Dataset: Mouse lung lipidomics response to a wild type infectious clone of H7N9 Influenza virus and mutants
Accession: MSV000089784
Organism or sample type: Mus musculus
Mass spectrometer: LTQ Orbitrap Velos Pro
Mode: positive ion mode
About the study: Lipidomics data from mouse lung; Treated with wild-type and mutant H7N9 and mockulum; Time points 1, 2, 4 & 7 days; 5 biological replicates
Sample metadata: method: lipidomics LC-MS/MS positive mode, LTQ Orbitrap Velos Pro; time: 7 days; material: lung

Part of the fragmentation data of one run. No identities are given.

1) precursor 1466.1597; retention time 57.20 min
m/z 746.670, y 1.00; m/z 720.660, y 0.86; m/z 734.689, y 0.18; m/z 760.687, y 0.18; m/z 747.697, y 0.11; m/z 748.673, y 0.09; m/z 903.751, y 0.07; m/z 929.761, y 0.07; m/z 1407.214, y 0.07; m/z 718.673, y 0.05

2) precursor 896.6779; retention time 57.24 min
m/z 711.681, y 1.00; m/z 838.791, y 0.63; m/z 878.977, y 0.47; m/z 836.653, y 0.34; m/z 837.735, y 0.27; m/z 702.595, y 0.19; m/z 809.620, y 0.14; m/z 755.968, y 0.14; m/z 713.692, y 0.10; m/z 878.228, y 0.10

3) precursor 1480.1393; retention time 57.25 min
m/z 746.624, y 1.00; m/z 734.606, y 0.64; m/z 720.655, y 0.40; m/z 760.643, y 0.33; m/z 748.630, y 0.17; m/z 904.785, y 0.13; m/z 721.633, y 0.12; m/z 903.756, y 0.11; m/z 759.686, y 0.11; m/z 1421.220, y 0.08

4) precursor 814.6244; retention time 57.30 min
m/z 184.010, y 1.00; m/z 184.998, y 0.28; m/z 629.581, y 0.23; m/z 186.066, y 0.10; m/z 673.608, y 0.10; m/z 796.811, y 0.10; m/z 795.705, y 0.06; m/z 771.541, y 0.05

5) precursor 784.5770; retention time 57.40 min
m/z 725.621, y 1.00; m/z 724.979, y 0.22; m/z 601.622, y 0.16; m/z 184.080, y 0.07; m/z 643.699, y 0.06; m/z 726.431, y 0.05

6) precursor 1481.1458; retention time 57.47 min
m/z 720.670, y 1.00; m/z 762.654, y 0.71; m/z 734.702, y 0.18; m/z 776.683, y 0.15; m/z 747.692, y 0.11; m/z 945.703, y 0.10; m/z 748.686, y 0.10; m/z 735.658, y 0.07; m/z 746.703, y 0.07; m/z 719.728, y 0.07

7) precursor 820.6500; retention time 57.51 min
m/z 762.665, y 1.00; m/z 679.648, y 0.96; m/z 184.020, y 0.49; m/z 760.627, y 0.41; m/z 761.604, y 0.25; m/z 678.638, y 0.16; m/z 776.583, y 0.16; m/z 777.602, y 0.14; m/z 802.629, y 0.05; m/z 635.667, y 0.04

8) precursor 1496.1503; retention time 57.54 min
m/z 762.668, y 1.00; m/z 734.626, y 1.00; m/z 748.671, y 0.19; m/z 776.659, y 0.15; m/z 917.751, y 0.07; m/z 1437.209, y 0.07; m/z 945.769, y 0.06; m/z 763.593, y 0.05; m/z 761.804, y 0.04; m/z 749.674, y 0.04

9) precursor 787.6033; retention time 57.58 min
m/z 184.032, y 1.00; m/z 727.622, y 0.21; m/z 185.023, y 0.14; m/z 728.606, y 0.10; m/z 769.760, y 0.07

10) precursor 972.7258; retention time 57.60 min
m/z 954.787, y 1.00; m/z 630.650, y 0.29; m/z 789.729, y 0.25; m/z 955.927, y 0.06; m/z 784.711, y 0.05; m/z 909.839, y 0.05; m/z 926.711, y 0.04

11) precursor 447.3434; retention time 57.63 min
m/z 289.067, y 1.00; m/z 141.070, y 0.72; m/z 307.160, y 0.30; m/z 85.090, y 0.17; m/z 99.097, y 0.16; m/z 148.956, y 0.06

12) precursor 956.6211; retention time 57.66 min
m/z 264.267, y 1.00; m/z 265.270, y 0.78; m/z 266.273, y 0.18; m/z 252.267, y 0.17; m/z 282.277, y 0.12; m/z 283.281, y 0.10; m/z 253.270, y 0.08; m/z 632.618, y 0.05; m/z 184.073, y 0.05; m/z 614.605, y 0.05

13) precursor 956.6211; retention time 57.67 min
m/z 632.692, y 1.00; m/z 614.698, y 0.99; m/z 613.718, y 0.69; m/z 631.728, y 0.59; m/z 264.245, y 0.43; m/z 612.760, y 0.30; m/z 630.671, y 0.28; m/z 615.708, y 0.15; m/z 938.812, y 0.13; m/z 616.742, y 0.13

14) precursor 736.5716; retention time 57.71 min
m/z 184.072, y 1.00; m/z 185.076, y 0.25; m/z 186.077, y 0.11

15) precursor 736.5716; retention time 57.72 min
m/z 184.030, y 1.00; m/z 185.031, y 0.30; m/z 186.038, y 0.11

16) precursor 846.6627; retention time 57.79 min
m/z 706.675, y 1.00; m/z 184.010, y 0.24; m/z 662.750, y 0.23; m/z 829.833, y 0.23; m/z 776.814, y 0.21; m/z 788.707, y 0.20; m/z 787.786, y 0.14; m/z 789.718, y 0.13; m/z 705.773, y 0.08; m/z 802.955, y 0.06

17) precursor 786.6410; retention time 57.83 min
m/z 184.090, y 1.00; m/z 726.656, y 0.33; m/z 727.608, y 0.25; m/z 768.750, y 0.11; m/z 185.067, y 0.08; m/z 602.732, y 0.04

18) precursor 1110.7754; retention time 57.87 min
m/z 624.693, y 1.00; m/z 786.818, y 0.24; m/z 1093.019, y 0.22; m/z 606.912, y 0.20; m/z 948.791, y 0.20; m/z 625.308, y 0.08; m/z 1011.739, y 0.08; m/z 1051.488, y 0.05

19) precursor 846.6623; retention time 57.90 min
m/z 705.711, y 1.00; m/z 787.733, y 0.38; m/z 661.735, y 0.31; m/z 788.701, y 0.24; m/z 184.048, y 0.19; m/z 828.697, y 0.16; m/z 803.767, y 0.10; m/z 786.713, y 0.08; m/z 640.479, y 0.07

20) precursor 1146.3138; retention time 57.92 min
m/z 1112.393, y 1.00; m/z 1111.736, y 0.37; m/z 429.106, y 0.33; m/z 355.064, y 0.29; m/z 430.173, y 0.26; m/z 356.089, y 0.15; m/z 281.041, y 0.12; m/z 341.092, y 0.12; m/z 503.190, y 0.10; m/z 504.151, y 0.08

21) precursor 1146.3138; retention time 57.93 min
m/z 1111.273, y 1.00; m/z 429.101, y 0.47; m/z 355.047, y 0.40; m/z 341.001, y 0.15; m/z 503.120, y 0.15; m/z 1110.066, y 0.14; m/z 281.015, y 0.13; m/z 445.098, y 0.10; m/z 371.097, y 0.07; m/z 618.692, y 0.06

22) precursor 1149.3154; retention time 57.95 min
m/z 1114.227, y 1.00; m/z 429.088, y 0.15; m/z 355.037, y 0.15; m/z 430.105, y 0.14; m/z 431.091, y 0.14; m/z 356.053, y 0.10; m/z 357.091, y 0.08; m/z 1112.947, y 0.06; m/z 504.095, y 0.05; m/z 503.163, y 0.05

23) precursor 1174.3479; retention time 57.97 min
m/z 355.105, y 1.00; m/z 429.079, y 0.87; m/z 430.234, y 0.64; m/z 341.024, y 0.52; m/z 356.157, y 0.38; m/z 1112.543, y 0.34; m/z 504.109, y 0.30; m/z 371.256, y 0.23; m/z 503.252, y 0.22; m/z 445.291, y 0.22

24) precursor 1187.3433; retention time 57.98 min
m/z 806.352, y 1.00; m/z 782.423, y 0.67; m/z 874.237, y 0.62; m/z 807.298, y 0.53; m/z 1045.329, y 0.50; m/z 819.999, y 0.43; m/z 1058.409, y 0.39; m/z 902.596, y 0.36; m/z 965.179, y 0.34; m/z 872.741, y 0.34

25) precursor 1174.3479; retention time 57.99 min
m/z 429.104, y 1.00; m/z 355.080, y 0.83; m/z 340.994, y 0.37; m/z 503.247, y 0.33; m/z 281.024, y 0.30; m/z 1111.411, y 0.27; m/z 371.149, y 0.20; m/z 445.213, y 0.19; m/z 324.989, y 0.11; m/z 577.135, y 0.11

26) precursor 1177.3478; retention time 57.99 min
m/z 429.050, y 1.00; m/z 1114.145, y 0.81; m/z 430.145, y 0.73; m/z 355.122, y 0.56; m/z 431.169, y 0.54; m/z 355.996, y 0.47; m/z 281.036, y 0.37; m/z 282.069, y 0.35; m/z 341.172, y 0.34; m/z 505.256, y 0.34

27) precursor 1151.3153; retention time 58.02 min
m/z 1116.120, y 1.00; m/z 431.140, y 0.11; m/z 432.099, y 0.10; m/z 430.122, y 0.07; m/z 355.169, y 0.07; m/z 357.127, y 0.06; m/z 358.053, y 0.05; m/z 343.184, y 0.05; m/z 429.148, y 0.04; m/z 340.939, y 0.04

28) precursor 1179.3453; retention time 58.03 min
m/z 431.213, y 1.00; m/z 357.093, y 0.94; m/z 356.118, y 0.66; m/z 430.249, y 0.51; m/z 1116.308, y 0.40; m/z 355.217, y 0.36; m/z 432.176, y 0.34; m/z 433.262, y 0.33; m/z 341.178, y 0.31; m/z 785.328, y 0.30

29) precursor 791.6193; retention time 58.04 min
m/z 184.072, y 1.00; m/z 185.076, y 0.31; m/z 186.077, y 0.22

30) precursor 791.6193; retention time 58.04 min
m/z 184.041, y 1.00; m/z 185.021, y 0.36; m/z 186.008, y 0.21; m/z 650.607, y 0.09; m/z 748.591, y 0.09; m/z 747.587, y 0.05
